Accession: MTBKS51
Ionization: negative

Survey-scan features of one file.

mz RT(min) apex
519.309 6.31 6.5e1
641.101 6.35 5.7e1
640.108 6.36 6.2e1
137.008 6.42 4.6e1
623.191 6.48 1.6e2
444.133 6.80 4.7e1
137.007 7.20 5.0e1
562.091 8.02 4.4e1
137.007 8.08 4.4e1
137.009 8.78 4.6e1
530.082 8.96 2.2e2
531.077 8.99 6.9e1
530.082 9.23 1.2e2
115.919 10.72 5.6e1
265.145 11.35 5.9e1
197.809 11.53 4.6e1
115.919 11.76 5.9e1
311.167 12.64 5.2e1
485.271 12.94 6.7e1
170.833 13.17 4.4e1
485.275 13.43 6.8e1
485.281 13.49 5.7e1
485.273 13.62 5.7e1
134.893 13.82 4.9e1
134.893 13.98 4.7e1
134.893 14.14 4.8e1
325.182 14.34 5.4e1
325.182 14.86 5.4e1
405.268 15.04 6.6e1
325.180 15.06 5.3e1
199.852 15.07 5.8e1
405.263 15.15 7.3e1
199.847 15.15 6.2e1
200.854 15.18 5.9e1
216.849 15.19 4.6e1
125.928 15.20 4.3e1
405.258 15.20 7.3e1
293.174 15.29 4.6e1
117.925 15.35 9.0e1
199.850 15.36 8.8e1
